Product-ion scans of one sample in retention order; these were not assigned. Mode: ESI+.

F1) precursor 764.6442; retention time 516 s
mz: 101.0455 102.1010 236.1323 459.1937 480.3739 484.3973 498.3792 499.3769 502.4102 503.4085 674.5453 762.6382 764.6442
Relative intensity: 12 3 8 3 3 3 11 7 37 9 2 4 100

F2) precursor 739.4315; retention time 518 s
mz: 124.9111 142.9257 459.1882 460.1881 461.1960 474.3728 551.3282 607.3920 608.3943 663.4495 664.4655 736.6159 737.4995 739.4304
Relative intensity: 4 5 23 5 27 8 3 6 4 7 5 6 6 100

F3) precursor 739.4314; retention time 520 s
mz: 74.0679 124.9157 142.9262 459.1862 461.1966 462.2017 475.3782 495.2614 551.3256 608.3909 663.4526 736.6163 737.6124 739.4304
Relative intensity: 5 4 7 30 26 5 5 7 5 5 7 8 4 100

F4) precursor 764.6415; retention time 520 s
mz: 101.0450 181.1040 236.1340 480.3666 482.3730 484.3918 498.3740 499.3730 502.4062 503.4092 761.4033 762.6159 764.6413
Relative intensity: 10 2 14 3 2 5 21 2 30 9 3 3 100

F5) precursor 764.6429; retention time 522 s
mz: 101.0458 218.1235 223.0753 236.1342 480.3657 484.4039 498.3754 499.3775 502.4087 503.4142 559.5166 761.5817 761.7784 764.6453
Relative intensity: 5 3 3 7 2 5 18 2 30 6 3 2 2 100

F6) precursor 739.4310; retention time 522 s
mz: 459.1863 460.1844 461.2023 462.2068 474.3752 607.3928 615.4926 616.5005 663.4614 676.5840 736.5253 736.6110 737.6194 739.4305
Relative intensity: 28 9 33 6 8 6 11 6 7 10 6 8 7 100

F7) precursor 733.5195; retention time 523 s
mz: 181.0643 242.0430 243.0427 256.0567 257.0639 551.3402 607.3907 615.4967 616.5014 663.4567 676.5841 677.5934 733.5181
Relative intensity: 2 7 3 2 4 4 2 11 3 3 9 5 100

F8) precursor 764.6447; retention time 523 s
mz: 101.0453 102.0412 236.1368 430.9680 480.3761 484.3919 498.3749 499.3756 502.4105 503.4093 504.4058 678.5873 764.6396
Relative intensity: 11 3 8 2 4 3 16 8 31 6 2 2 100

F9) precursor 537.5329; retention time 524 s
mz: 281.2830 282.2667 283.2695 299.2941
Relative intensity: 19 100 19 27

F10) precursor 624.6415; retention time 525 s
mz: 281.2821 282.2678 283.2701 299.2935 300.2978 477.9881 537.5322 538.5347 540.0025 622.0295 623.0311
Relative intensity: 10 39 12 27 8 5 16 11 11 100 20

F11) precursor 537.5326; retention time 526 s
mz: 281.2825 282.2663 283.2706 299.2936 300.2960
Relative intensity: 15 100 13 15 5

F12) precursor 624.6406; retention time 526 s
mz: 281.2815 282.2679 283.2755 299.2952 300.2960 393.9585 537.5341 540.0013 622.0288 623.0283
Relative intensity: 6 24 6 11 4 5 6 10 100 11

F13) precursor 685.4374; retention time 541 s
mz: 683.6281 685.4388
Relative intensity: 3 100

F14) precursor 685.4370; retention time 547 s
mz: 176.0495 218.9020 352.8977 683.4284 683.6359 685.4381
Relative intensity: 5 6 5 6 5 100

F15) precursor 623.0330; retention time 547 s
mz: 282.2628 331.9424 351.9494 393.9616 413.9685 415.9671 455.9823 457.9861 475.9903 477.9852 540.0035 541.0057 558.0175 623.0339
Relative intensity: 10 15 13 23 11 16 17 10 32 35 94 18 31 100

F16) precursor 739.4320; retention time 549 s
mz: 124.9147 142.9246 459.1817 460.1806 461.2004 462.1977 474.3751 500.3867 597.4794 598.4887 599.4918 736.6136 737.6127 739.4316
Relative intensity: 9 9 17 5 67 18 7 5 6 3 4 15 6 100

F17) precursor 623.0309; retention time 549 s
mz: 216.9077 282.2670 351.9500 373.9635 393.9610 413.9659 455.9873 475.9930 477.9860 540.0056 541.0045 558.0208 620.4301 623.0320
Relative intensity: 7 5 4 4 12 7 10 11 17 81 4 20 5 100

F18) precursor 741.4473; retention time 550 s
mz: 124.9136 142.9271 459.1834 460.1934 461.2002 462.2062 463.2050 474.3731 597.4903 599.5069 738.6270 739.4324 739.6271 741.4458
Relative intensity: 7 8 9 2 46 12 2 2 2 2 7 32 4 100

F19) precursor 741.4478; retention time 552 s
mz: 124.9141 142.9258 459.1834 461.2011 462.2034 738.6261 739.4312 741.4473
Relative intensity: 6 4 3 38 8 3 11 100

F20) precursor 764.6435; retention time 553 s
mz: 144.0799 226.9384 236.1351 461.2005 480.3659 484.3993 498.3773 499.3758 502.4082 503.4107 576.5035 577.5135 762.6399 764.6442
Relative intensity: 2 5 10 6 5 5 11 3 33 10 7 5 3 100

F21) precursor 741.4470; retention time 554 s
mz: 124.9136 142.9254 461.1996 462.2050 463.2048 738.6234 739.4313 741.4472
Relative intensity: 6 6 41 9 2 2 6 100

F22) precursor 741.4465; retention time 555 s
mz: 124.9138 142.9265 200.9350 461.1986 462.2028 599.5034 600.5047 739.4319 741.4475
Relative intensity: 6 6 3 42 10 4 2 6 100

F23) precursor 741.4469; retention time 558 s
mz: 81.0426 124.9149 142.9261 263.2222 306.2675 337.2632 461.1988 462.2016 599.5033 600.5070 601.5098 738.6223 739.4255 741.4468
Relative intensity: 3 5 6 7 4 4 42 11 68 28 9 4 5 100

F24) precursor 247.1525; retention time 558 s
mz: 107.0343 124.0629 148.0653 165.0936
Relative intensity: 6 100 26 12

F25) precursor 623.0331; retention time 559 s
mz: 289.9295 331.9441 351.9489 393.9655 413.9697 415.9660 455.9810 457.9793 475.9916 477.9862 540.0038 541.0049 558.0141 623.0327
Relative intensity: 7 8 8 18 12 12 16 7 23 34 90 9 24 100

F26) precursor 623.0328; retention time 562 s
mz: 331.9456 351.9509 393.9621 413.9700 415.9658 455.9818 475.9911 477.9843 478.9827 540.0037 541.0046 558.0171 559.0142 623.0314
Relative intensity: 8 7 17 10 10 14 14 25 4 79 12 21 4 100

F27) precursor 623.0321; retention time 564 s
mz: 289.9333 329.9460 331.9440 351.9496 393.9619 413.9717 415.9673 455.9807 475.9878 477.9867 540.0039 541.0085 558.0154 623.0298
Relative intensity: 5 5 9 7 19 10 9 14 16 33 80 7 26 100

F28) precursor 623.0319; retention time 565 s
mz: 331.9422 351.9492 352.9345 393.9626 413.9699 415.9643 455.9834 457.9801 475.9893 477.9862 540.0039 541.0083 558.0161 623.0306
Relative intensity: 9 6 6 20 13 11 12 7 21 30 90 7 28 100

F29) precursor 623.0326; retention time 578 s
mz: 289.9340 331.9434 351.9500 393.9638 413.9700 415.9652 455.9832 457.9788 475.9891 477.9862 540.0047 541.0081 558.0151 623.0322
Relative intensity: 7 9 8 19 14 11 17 6 22 36 90 10 27 100

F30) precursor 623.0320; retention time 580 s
mz: 289.9293 331.9433 351.9507 393.9620 413.9710 415.9660 455.9837 457.9767 475.9889 477.9852 540.0043 541.0041 558.0142 623.0304
Relative intensity: 4 8 6 15 10 12 13 5 18 32 70 8 33 100

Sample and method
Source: Xerocomellus atropurpureus
MS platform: impact HD
Study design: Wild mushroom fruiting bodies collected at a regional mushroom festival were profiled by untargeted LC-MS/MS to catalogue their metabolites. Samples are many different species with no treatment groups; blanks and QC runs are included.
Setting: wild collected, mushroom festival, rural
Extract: methanol
Material: mushroom fruiting body tissue
Title: Mount Pisgah Mushrooms 2019 Samples
